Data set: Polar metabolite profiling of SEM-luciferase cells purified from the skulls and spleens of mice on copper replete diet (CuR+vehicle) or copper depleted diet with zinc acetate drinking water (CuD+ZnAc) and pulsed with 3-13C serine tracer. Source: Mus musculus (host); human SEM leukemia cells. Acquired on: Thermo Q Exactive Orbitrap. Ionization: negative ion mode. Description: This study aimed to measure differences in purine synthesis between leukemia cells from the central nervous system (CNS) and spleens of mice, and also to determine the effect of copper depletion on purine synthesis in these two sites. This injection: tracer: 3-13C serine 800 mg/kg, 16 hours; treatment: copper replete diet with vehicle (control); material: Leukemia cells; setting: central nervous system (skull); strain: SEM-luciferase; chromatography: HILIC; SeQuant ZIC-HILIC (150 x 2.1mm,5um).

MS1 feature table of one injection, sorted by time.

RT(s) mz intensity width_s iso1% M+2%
181 108.995 2.1e6 25 - -
181 290.958 1.7e6 24 - -
183 813.928 4.1e6 36 44 -
183 84.976 2.8e6 56 - -
183 320.974 1.8e6 14 - -
184 394.753 2.5e6 9 - -
184 173.026 2.1e6 9 - -
184 247.978 1.9e6 6 - -
184 184.979 1.6e6 15 - -
184 230.963 1.5e6 13 - -
185 138.992 3.7e6 11 - -
185 88.106 1.5e6 10 - -
186 141.985 2.8e6 16 - -
186 170.980 2.3e6 26 - -
188 111.991 2.8e6 25 - -
188 257.935 2.3e6 8 - -
188 105.022 2.3e6 31 - -
189 589.778 3.4e6 9 - -
189 395.181 2.5e6 21 - -
189 261.990 2.5e6 13 - -
191 217.982 2.9e6 40 - -
191 201.997 2.5e6 28 - -
191 230.996 2.3e6 21 - -
191 176.018 1.9e6 22 - -
192 243.986 3.0e6 16 - -
193 138.991 4.2e6 9 - -
193 92.998 3.9e6 23 - -
195 174.015 2.6e6 13 - -
196 156.001 2.8e6 24 - -
196 259.964 2.5e6 11 - -
197 178.988 2.4e6 10 - -
199 168.046 3.2e6 44 - -
200 94.996 3.9e6 49 - -
200 138.992 3.6e6 8 - -
201 246.986 3.9e6 39 - -
203 261.991 3.9e6 10 - -
204 220.974 3.1e6 41 - -
205 257.874 4.2e6 11 - -
205 257.956 3.1e6 9 - -
205 154.994 2.5e6 17 - -
207 233.978 3.9e6 38 - -
208 111.986 3.0e6 59 - -
209 395.175 4.0e6 23 - -
209 78.906 2.0e6 17 - -
210 257.952 3.8e6 39 - -
211 218.991 3.8e6 20 - -
211 150.002 3.3e6 10 - -
211 199.991 3.2e6 7 - -
211 394.910 2.5e6 9 - -
212 212.018 3.9e6 60 - -
212 156.001 3.9e6 11 - -
212 205.975 3.8e6 53 - -
213 176.984 3.4e6 44 - -
215 189.980 3.1e6 57 - -
215 170.992 2.9e6 33 - -
216 184.023 4.2e6 40 - -
217 232.986 4.2e6 30 - -
217 245.977 2.7e6 8 - -
218 91.717 3.3e6 44 - -
218 259.964 3.1e6 16 - -
218 139.023 3.1e6 41 - -
218 228.008 2.9e6 91 - -
220 395.172 2.6e6 9 - -
220 201.997 2.3e6 17 - -
224 105.022 2.5e6 21 - -
225 394.917 3.7e6 13 - -
225 91.717 3.4e6 13 - -
225 813.927 3.3e6 13 - -
225 618.957 2.3e6 16 - -
226 153.990 3.2e6 55 - -
226 263.973 2.9e6 13 - -
228 219.983 3.5e6 49 - -
230 200.014 3.5e6 89 - -
230 325.185 3.4e6 9 - -
230 179.996 2.2e6 9 - -
231 91.717 3.1e6 22 - -
231 156.996 2.4e6 29 - -
232 247.978 4.1e6 10 - -
232 178.988 3.3e6 13 - -
232 147.015 2.7e6 16 - -
233 156.001 4.0e6 30 - -
233 246.986 3.6e6 29 - -
234 184.023 3.6e6 18 - -
234 88.108 2.8e6 45 - -
234 139.982 2.3e6 11 - -
235 88.105 4.0e6 72 - -
235 220.974 3.2e6 21 - -
235 214.996 3.0e6 25 - -
235 194.012 2.6e6 20 - -
236 259.971 4.0e6 11 - -
238 153.989 3.6e6 80 - -
239 111.986 2.3e6 32 - -
240 395.009 3.8e6 6 - -
242 232.986 3.3e6 16 - -
242 243.985 3.3e6 31 - -
243 230.995 2.8e6 38 - -
243 258.032 2.4e6 5 - -
244 261.990 3.8e6 22 - -
244 139.023 2.8e6 20 - -
244 128.036 2.6e6 8 - -
244 174.015 2.1e6 18 - -
246 199.991 2.2e6 11 - -
247 88.107 3.3e6 75 - -
247 263.973 3.1e6 16 - -
247 109.983 2.5e6 23 - -
248 176.984 2.9e6 10 - -
248 397.977 2.2e6 9 - -
251 247.978 3.1e6 30 - -
252 168.046 4.1e6 28 - -
252 262.989 3.6e6 26 - -
254 123.987 3.6e6 37 - -
255 98.991 2.5e6 23 - -
256 395.175 4.3e6 31 - -
256 258.008 3.9e6 9 - -
256 302.016 2.2e6 11 - -
257 189.980 3.7e6 21 - -
257 212.018 3.3e6 40 - -
257 123.009 1.9e6 7 - -
258 257.952 3.0e6 17 - -
259 138.992 3.9e6 7 - -
259 91.717 3.1e6 39 - -
259 78.906 2.5e6 34 - -
261 126.986 4.3e6 49 - -
261 192.979 3.1e6 21 - -
262 261.990 2.7e6 15 - -
263 154.994 3.6e6 32 - -
263 178.988 3.6e6 28 - -
264 286.973 3.7e6 8 - -
264 109.983 2.2e6 23 - -
266 84.976 3.5e6 8 - -
266 243.986 3.0e6 19 - -
266 201.997 2.3e6 24 - -
267 226.010 4.1e6 6 - -
267 218.991 3.0e6 32 - -
267 94.996 2.6e6 31 - -
267 306.963 2.1e6 11 - -
269 164.072 2.8e6 18 - -
269 176.984 2.6e6 13 - -
269 217.982 2.6e6 13 - -
269 141.985 1.6e6 14 - -
269 147.015 1.6e6 15 - -
271 232.986 2.9e6 18 - -
271 168.046 2.7e6 25 - -
272 286.973 2.2e6 14 - -
272 123.009 2.0e6 19 - -
273 94.981 2.7e6 14 - -
273 246.971 1.7e6 7 - -
275 297.154 2.4e6 9 - -
275 228.008 2.0e6 18 - -
277 138.002 3.3e6 52 - -
277 194.012 2.0e6 18 - -
277 139.982 1.5e6 22 - -
277 126.968 1.4e6 21 - -
278 261.990 1.8e6 5 - -
280 222.983 2.3e6 14 - -
280 258.097 2.3e6 10 - -
280 116.072 1.9e6 18 - -
280 91.718 1.6e6 16 - -
280 199.991 1.1e6 18 - -
282 88.107 1.7e6 22 - -
283 394.925 2.7e6 23 - -
283 215.988 1.5e6 11 - -
283 109.983 1.2e6 10 - -
285 270.043 1.3e6 29 - -
286 321.986 2.0e6 13 - -
286 326.189 1.3e6 26 - -
287 339.201 3.7e6 62 - -
287 707.146 1.8e6 68 - -
287 136.994 1.3e6 17 - -
288 814.923 2.6e6 53 - -
288 174.015 2.1e6 24 - -
288 297.154 1.6e6 23 - -
288 192.979 1.3e6 9 - -
289 394.753 2.6e6 13 - -
289 395.174 2.0e6 18 - -
289 335.018 1.3e6 26 - -
289 261.062 1.1e6 18 - -
290 394.760 2.0e6 14 - -
290 292.965 1.5e6 16 - -
290 141.985 9.3e5 13 - -
290 205.983 9.1e5 15 - -
291 213.982 8.1e5 33 - -
293 161.036 1.6e6 19 - -
293 618.958 1.3e6 21 - -
293 258.029 9.8e5 8 - -
294 136.041 1.3e6 24 - -
295 205.160 1.1e6 13 - -
296 137.105 2.7e6 10 - -
296 721.162 1.9e6 57 - -
296 343.968 1.2e6 36 - -
297 722.165 1.7e6 7 - -
297 319.004 1.5e6 18 - -
297 340.205 9.0e5 15 - -
297 135.945 8.2e5 20 - -
297 194.012 8.0e5 15 - -
298 173.009 1.3e6 16 - -
298 273.006 9.6e5 21 - -
298 828.898 9.0e5 39 - -
298 274.000 7.2e5 8 - -
298 214.010 6.5e5 5 - -
